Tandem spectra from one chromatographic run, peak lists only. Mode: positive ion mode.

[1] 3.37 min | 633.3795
366.138 / 9999
365.135 / 9394
177.111 / 8196
133.085 / 7396
630.845 / 7396
577.136 / 7200
622.844 / 6595
316.057 / 6399
611.344 / 5996
463.119 / 5397
553.380 / 5198
331.081 / 5000
572.840 / 5000
135.045 / 4798
541.176 / 4798
622.341 / 4798
171.042 / 4599
181.086 / 4599
265.174 / 4599
630.885 / 4599
209.084 / 4199
301.139 / 4199
309.183 / 4199
327.202 / 4199
351.236 / 4199
527.326 / 4199
631.355 / 4199
105.068 / 3997
112.046 / 3997
129.069 / 3997
131.078 / 3997
225.087 / 3997
375.207 / 3997
400.150 / 3997
403.134 / 3997
589.346 / 3997

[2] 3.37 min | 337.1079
337.106 / 9999
335.185 / 1948
221.064 / 882
189.130 / 772
106.075 / 735
147.083 / 735
196.944 / 735
291.160 / 735
303.310 / 735
315.062 / 735
129.051 / 698
294.043 / 698
297.133 / 698

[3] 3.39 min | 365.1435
159.112 / 9999
363.182 / 9999
260.173 / 9561
307.163 / 9128
154.910 / 8694
183.104 / 8694
244.053 / 8694
288.111 / 8694
296.996 / 8256
243.102 / 6085

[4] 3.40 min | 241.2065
241.204 / 9999
201.109 / 984
93.068 / 800
141.162 / 769
161.137 / 769
222.160 / 769
92.060 / 738
105.032 / 738
238.102 / 738
98.106 / 677
91.054 / 646
123.113 / 646
177.167 / 646
207.100 / 646
233.076 / 646
239.226 / 646
139.039 / 615
195.113 / 615
183.139 / 585
225.114 / 585
225.151 / 554
239.112 / 554
239.100 / 523
220.092 / 461
163.078 / 431

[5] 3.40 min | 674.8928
672.408 / 9999
672.916 / 9814
663.902 / 6916
133.088 / 5141
217.106 / 4300
481.266 / 3832
177.114 / 3740
672.348 / 3271
667.383 / 2803
375.206 / 2617
175.097 / 2523
181.049 / 2523
525.285 / 2523
369.210 / 2431
337.105 / 2337
642.453 / 2337
672.307 / 2337
121.085 / 2243
259.141 / 2243
349.182 / 2243
524.276 / 2243
655.372 / 2243
663.508 / 2243
263.106 / 2150
556.250 / 2150
565.276 / 2150
672.631 / 2150
257.103 / 2056
305.169 / 2056
313.174 / 2056
383.146 / 2056
530.137 / 2056
664.896 / 2056
666.432 / 2056
128.079 / 1962
129.056 / 1962

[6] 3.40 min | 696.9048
696.901 / 9999
133.083 / 7323
694.916 / 6625
685.891 / 4533
694.416 / 4419
391.112 / 3838
688.890 / 3838
564.926 / 3603
626.125 / 3139
454.550 / 3022
279.078 / 2907
288.151 / 2907
528.118 / 2907
595.641 / 2907
688.395 / 2907
694.116 / 2907
235.132 / 2790
525.294 / 2790
675.181 / 2790
679.761 / 2790
399.235 / 2673
426.738 / 2673
687.396 / 2673
366.136 / 2558
179.107 / 2441
276.153 / 2441
342.148 / 2441
502.978 / 2441
601.464 / 2441
695.367 / 2441
247.053 / 2325
463.260 / 2325
592.918 / 2325
595.831 / 2325
325.067 / 2209
433.202 / 2209

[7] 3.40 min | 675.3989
672.411 / 9999
672.910 / 8314
666.368 / 6753
337.112 / 5584
664.401 / 5584
663.897 / 5453
673.408 / 5453
613.339 / 5323
481.260 / 5065
525.284 / 5065
314.087 / 4804
393.203 / 4804
151.035 / 4546
325.093 / 4546
523.267 / 4546
548.596 / 4415
137.062 / 4284
177.113 / 4284
133.086 / 4026
331.155 / 3765
583.587 / 3377
531.342 / 3246
667.372 / 3246
253.153 / 3117
339.161 / 3117
627.578 / 3117
394.220 / 2986
488.231 / 2986
181.050 / 2857
182.094 / 2857
219.129 / 2857
335.171 / 2857
579.292 / 2857
602.844 / 2857
603.542 / 2857
642.392 / 2857

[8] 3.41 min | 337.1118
335.181 / 9999
120.057 / 5609
219.073 / 4876
312.045 / 4876
145.098 / 4633
174.019 / 4633
192.089 / 4633
198.180 / 4633

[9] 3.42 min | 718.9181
716.435 / 9999
716.928 / 5190
181.051 / 2693
305.160 / 2435
707.939 / 1922
262.139 / 1666
219.112 / 1603
265.148 / 1603
177.111 / 1538
595.166 / 1474
208.065 / 1410
233.125 / 1410
355.222 / 1410
400.277 / 1410
481.260 / 1410
644.869 / 1410
124.055 / 1346
133.087 / 1346
197.112 / 1346
252.139 / 1346
287.153 / 1346
307.096 / 1346
313.096 / 1346
381.198 / 1346
397.228 / 1346
541.833 / 1346
708.733 / 1346
219.143 / 1282
239.100 / 1282
288.124 / 1282
316.214 / 1282
365.191 / 1282
708.902 / 1282
710.873 / 1282
132.090 / 1218
289.155 / 1218

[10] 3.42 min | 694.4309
694.423 / 9999
686.424 / 5976
133.084 / 5064
685.905 / 5064
353.176 / 4675
217.100 / 4415
505.260 / 3767
233.082 / 3507
431.173 / 3507
258.096 / 3377
369.203 / 3247
201.126 / 3118
567.272 / 3118
637.343 / 3118
673.792 / 3118
366.138 / 2988
483.262 / 2988
497.145 / 2988
692.059 / 2988
143.091 / 2857
144.080 / 2857
269.167 / 2857
291.163 / 2857
367.231 / 2857
655.321 / 2857
688.371 / 2857
99.048 / 2727
250.154 / 2727
328.181 / 2727
411.153 / 2727
496.157 / 2727
525.288 / 2727
565.292 / 2727
137.056 / 2597
195.099 / 2597
195.119 / 2597

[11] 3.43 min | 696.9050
696.897 / 9999
694.924 / 3698
694.422 / 3569
688.891 / 1672
177.110 / 1446
133.084 / 1383
686.909 / 1286
525.300 / 1254
685.912 / 1254
689.392 / 1222
337.099 / 1158
695.060 / 1125
688.388 / 997
529.556 / 964
437.244 / 900
151.073 / 868
328.222 / 868
481.254 / 868
305.158 / 836
650.201 / 836
575.089 / 804
635.898 / 804
326.280 / 771
689.894 / 771
686.400 / 740
693.190 / 740
693.378 / 740
99.048 / 707
155.071 / 707
217.119 / 707
261.126 / 707
394.201 / 707
456.082 / 707
117.092 / 675
233.088 / 675

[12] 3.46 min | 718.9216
718.914 / 9999
716.935 / 6664
716.435 / 4655
133.087 / 4023
707.930 / 3103
481.255 / 2700
343.099 / 2644
305.165 / 2413
710.405 / 2413
437.227 / 2241
393.218 / 2184
708.437 / 1723
708.938 / 1666
577.303 / 1551
715.876 / 1551
716.494 / 1551
136.089 / 1494
149.062 / 1437
161.054 / 1379
327.201 / 1379
181.053 / 1322
308.180 / 1322
482.259 / 1322
113.063 / 1265
219.108 / 1265
355.204 / 1265
660.712 / 1265
717.231 / 1265
177.113 / 1207
390.218 / 1207
547.243 / 1207
549.291 / 1207
608.035 / 1207
287.146 / 1149
299.200 / 1149

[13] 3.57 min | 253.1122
253.110 / 9999
153.022 / 2269
172.044 / 1617
177.102 / 1555
170.050 / 1323
125.109 / 1240
184.156 / 1135
178.101 / 1050
128.023 / 798
251.123 / 693
251.159 / 609
101.096 / 567
157.098 / 567
248.014 / 546
121.105 / 525
185.162 / 525
111.001 / 504
97.067 / 483
229.992 / 483
109.098 / 462
163.076 / 462
121.044 / 441
178.019 / 441
220.054 / 441
97.992 / 420
114.105 / 420
128.008 / 420
143.141 / 420
155.068 / 420
237.226 / 420
113.054 / 399
161.137 / 399
167.137 / 399
192.131 / 399
195.040 / 399
215.089 / 399

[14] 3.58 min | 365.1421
243.096 / 9999
235.099 / 6664
209.027 / 6410
302.670 / 5898
358.133 / 5898
123.118 / 5639
138.987 / 5639
209.159 / 5385
237.026 / 5385
305.155 / 5385
307.144 / 5385
363.202 / 5385
277.109 / 5126
342.166 / 5126
167.071 / 4870
171.117 / 4870
296.069 / 4870
346.039 / 4870

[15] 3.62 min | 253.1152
177.102 / 9999
195.098 / 5941
170.048 / 5652
153.019 / 5506
155.018 / 4782
193.116 / 3623
129.094 / 3479
142.135 / 3335
173.037 / 3335
220.145 / 3335
153.971 / 3188
161.057 / 3188
167.125 / 3188
195.038 / 3188
235.163 / 3188
251.205 / 3188
213.070 / 3044
239.146 / 3044
251.237 / 3044
180.018 / 2900
251.094 / 2900
163.076 / 2753
184.157 / 2753
251.133 / 2753
172.045 / 2609
196.108 / 2609
125.113 / 2319
139.006 / 2319

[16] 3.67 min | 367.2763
365.138 / 9999
365.197 / 1034
123.051 / 940
196.075 / 784
267.162 / 784
169.069 / 752
365.237 / 721
153.091 / 690
153.052 / 659
201.183 / 659
243.099 / 659
175.135 / 627
164.111 / 596
181.086 / 596

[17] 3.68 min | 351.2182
351.215 / 9999
349.198 / 2295
245.026 / 765
202.112 / 680
191.107 / 652
203.031 / 652
167.115 / 623
294.292 / 623
315.020 / 623
317.254 / 623
235.123 / 595
235.166 / 595
304.162 / 595
313.198 / 595
182.011 / 567
278.116 / 567
109.011 / 538
319.042 / 538
217.084 / 510

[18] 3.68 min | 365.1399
365.136 / 9999
363.135 / 1272
195.102 / 976
363.174 / 947
363.223 / 710
362.204 / 680
302.079 / 621
194.089 / 592
249.017 / 592
341.079 / 592
157.102 / 562
201.070 / 562
288.152 / 562
308.093 / 562
341.240 / 562
348.195 / 503

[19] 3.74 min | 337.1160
335.183 / 9999
157.055 / 4427
175.075 / 3937
107.089 / 3771
263.122 / 3771
149.098 / 3606
219.099 / 3606
312.066 / 3606
292.188 / 3443
307.127 / 3443
252.085 / 3278
313.061 / 3278
151.115 / 3116
221.217 / 3116
253.093 / 3116
291.163 / 3116
321.222 / 3116

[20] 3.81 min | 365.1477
363.211 / 9999
293.165 / 5522
243.090 / 5371
133.063 / 3730
227.067 / 3730
149.098 / 3432
150.032 / 3133
129.064 / 2835
304.020 / 2835
167.072 / 2686

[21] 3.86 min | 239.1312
163.076 / 9999
105.035 / 6948
164.081 / 1578
169.936 / 912
109.101 / 842
221.115 / 807
106.038 / 772
130.966 / 772
95.084 / 737
113.094 / 737
123.043 / 702
123.115 / 702
138.985 / 666
237.133 / 526
237.162 / 526

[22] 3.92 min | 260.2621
226.108 / 9999
135.115 / 9162
217.079 / 8746
195.102 / 8329
258.273 / 6248

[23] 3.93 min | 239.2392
163.077 / 9999
105.033 / 5859
164.081 / 1933
220.130 / 1117
237.113 / 1117
162.967 / 815
219.146 / 815
132.912 / 725
205.198 / 725
200.087 / 665
140.145 / 634
177.162 / 604
212.093 / 604
219.093 / 604
137.123 / 574
178.971 / 574
106.034 / 514

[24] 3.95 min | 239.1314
163.076 / 9999
105.034 / 4772
164.079 / 1903
106.037 / 444
219.149 / 375
142.075 / 266
146.067 / 237
192.133 / 227
181.159 / 217

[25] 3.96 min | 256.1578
163.076 / 9999
105.033 / 3117
164.078 / 2754
106.040 / 688
224.133 / 567
101.094 / 547
174.000 / 486
196.147 / 486
199.149 / 486
121.066 / 466
129.060 / 425
239.129 / 425
177.167 / 405
122.100 / 384
124.119 / 384
125.092 / 384
149.059 / 384
150.100 / 384
197.011 / 384

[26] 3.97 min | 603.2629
365.138 / 9999
261.109 / 2910
366.141 / 1516
443.215 / 1188
368.140 / 1106
184.076 / 984
189.125 / 984
263.074 / 984
327.143 / 984
372.200 / 984
451.939 / 984
214.183 / 942
408.215 / 942
168.981 / 901
177.114 / 901
194.120 / 901
365.022 / 901
119.088 / 861
254.160 / 861
284.049 / 861
363.086 / 861
391.070 / 861
137.063 / 820
188.117 / 820
199.070 / 820
205.942 / 820
465.959 / 820
541.111 / 820
216.134 / 779
310.173 / 779
346.142 / 779
517.293 / 779
535.654 / 779
551.287 / 533

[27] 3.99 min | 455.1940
455.188 / 9999
261.112 / 2036
379.109 / 559
361.712 / 519
371.027 / 519
234.006 / 459
267.129 / 459
313.202 / 419
414.194 / 419
453.207 / 419
122.107 / 399
166.129 / 399
181.073 / 399
182.078 / 399
215.124 / 399
331.182 / 399
363.192 / 399
225.111 / 379
277.152 / 379
325.207 / 379
387.207 / 379
419.198 / 379
438.203 / 379
447.238 / 379
452.308 / 359
327.065 / 279
453.302 / 279

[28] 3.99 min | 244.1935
226.180 / 9999
209.170 / 2450
163.151 / 1968
208.173 / 1366
227.164 / 1285
227.188 / 1285
100.076 / 1084
206.136 / 1084
226.117 / 1044
133.968 / 884
181.161 / 843
190.160 / 843
224.142 / 843
109.103 / 763
111.076 / 763
177.983 / 763
198.180 / 763
180.173 / 602
173.135 / 522

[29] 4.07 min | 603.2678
365.135 / 9999
366.142 / 2319
261.111 / 1599
365.739 / 940
601.322 / 878
262.113 / 752
564.142 / 752
395.237 / 721
293.141 / 690
276.176 / 659
563.608 / 659
601.078 / 659
115.054 / 627
149.064 / 627
220.018 / 627
263.112 / 627
287.133 / 627
288.155 / 627
337.119 / 627
503.255 / 627
531.016 / 627
565.337 / 627
295.156 / 596
399.295 / 596
554.367 / 596
367.122 / 439

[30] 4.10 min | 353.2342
353.230 / 9999
344.321 / 1083
351.211 / 1083
217.088 / 939
141.110 / 903
279.238 / 903
311.087 / 867
335.225 / 867
228.071 / 794
151.113 / 758
313.086 / 722
351.186 / 722
299.149 / 686
299.214 / 686

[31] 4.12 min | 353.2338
353.229 / 9999
351.214 / 1030
296.230 / 474
324.133 / 457
215.177 / 409
241.214 / 392
316.699 / 392
197.053 / 376
295.196 / 376
149.093 / 343
177.035 / 343
181.116 / 343
275.157 / 343
303.175 / 343
110.095 / 327
110.973 / 327
273.188 / 327
137.093 / 310
149.135 / 310
243.026 / 310
337.205 / 310
313.206 / 278

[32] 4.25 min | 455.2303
455.225 / 9999
353.187 / 1053
179.000 / 931
453.212 / 931
227.133 / 890
365.883 / 890
413.070 / 890
149.096 / 850
249.996 / 850
432.185 / 850
437.238 / 850
359.699 / 810
453.288 / 810
195.099 / 769
207.950 / 769
248.139 / 769
299.141 / 769
309.120 / 769
448.282 / 769

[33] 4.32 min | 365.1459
363.230 / 9999
237.155 / 8178
193.143 / 7880
150.990 / 6970
237.099 / 6970
243.023 / 6970
348.253 / 6059
165.088 / 5755
328.294 / 5755
201.084 / 5455
345.193 / 5151
363.205 / 4848

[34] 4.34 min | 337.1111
335.178 / 9999
334.297 / 7023
335.215 / 5320
194.123 / 4897
280.162 / 4897
256.998 / 4683
287.200 / 4683
321.207 / 4683
279.095 / 4470
319.225 / 4470
293.141 / 4043
276.095 / 3191

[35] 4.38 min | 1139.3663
395.110 / 9999
767.233 / 6064
396.112 / 3488
768.233 / 2575
380.086 / 1197
769.237 / 988
397.116 / 763
381.086 / 674
365.065 / 644
770.230 / 509
395.846 / 374
193.105 / 359
93.068 / 344
151.076 / 344
328.219 / 344
362.987 / 329
379.083 / 329
970.764 / 329
157.102 / 314
257.154 / 314
272.160 / 314
294.153 / 314
535.318 / 314
411.887 / 299
1035.903 / 299
179.096 / 284
201.132 / 284
221.078 / 284
223.135 / 284
443.291 / 284
366.067 / 254

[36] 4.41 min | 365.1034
365.100 / 9999
338.281 / 3069
273.192 / 2177
309.252 / 2177
350.085 / 1633
197.086 / 1535
267.126 / 1238
321.065 / 1238
115.056 / 1188
126.100 / 1188
224.098 / 1188
187.085 / 1139
207.953 / 1089
237.185 / 1089
362.317 / 1089
243.101 / 1040
312.246 / 1040
163.112 / 990
324.946 / 990
362.192 / 990
363.223 / 990
295.234 / 941
338.736 / 941
351.087 / 941
363.177 / 891
310.253 / 693

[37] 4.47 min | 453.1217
451.259 / 9999
102.064 / 8706
411.173 / 8060
421.195 / 7420
438.020 / 7097
137.984 / 6451
205.122 / 6451
338.220 / 6451
350.145 / 6451
407.051 / 6451
423.065 / 6451
121.042 / 6127
233.070 / 6127
261.120 / 6127
389.182 / 6127
395.146 / 6127
426.241 / 6127
433.228 / 6127
439.236 / 6127
438.102 / 5481
450.284 / 5161
451.233 / 4838

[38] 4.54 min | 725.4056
323.265 / 9999
324.270 / 1913
262.213 / 1231
240.234 / 871
263.220 / 663
308.239 / 644
265.161 / 474
193.143 / 454
242.850 / 454
464.086 / 435
131.078 / 417
141.069 / 417
356.974 / 417
383.188 / 417
459.229 / 417
208.128 / 398
280.149 / 398
170.099 / 379
178.124 / 379
301.289 / 379
266.243 / 360
443.136 / 360
669.443 / 360
671.374 / 360
723.435 / 322
241.234 / 265

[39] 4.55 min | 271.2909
240.232 / 9999
241.235 / 2457
210.017 / 2068
242.063 / 1206
252.053 / 1164
204.032 / 1077
196.014 / 991
224.029 / 991
233.039 / 948
134.005 / 905
213.082 / 905
243.218 / 905
260.072 / 905
109.101 / 862
197.025 / 862
253.273 / 862
206.971 / 819
220.015 / 819
240.021 / 819
254.245 / 819
257.078 / 819
251.202 / 776
107.087 / 733

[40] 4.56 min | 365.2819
365.278 / 9999
307.272 / 1269
262.215 / 1174
240.233 / 666
241.233 / 555
157.123 / 508
363.218 / 508
263.213 / 444
349.271 / 444
126.055 / 413
135.045 / 413
175.109 / 381
212.125 / 381
288.185 / 349
93.080 / 333
308.270 / 333
362.775 / 333
363.124 / 333
318.005 / 317
346.198 / 317
302.933 / 301
363.257 / 286

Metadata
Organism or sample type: Homo sapiens
Acquired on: maXis
Material: skin swab
Study: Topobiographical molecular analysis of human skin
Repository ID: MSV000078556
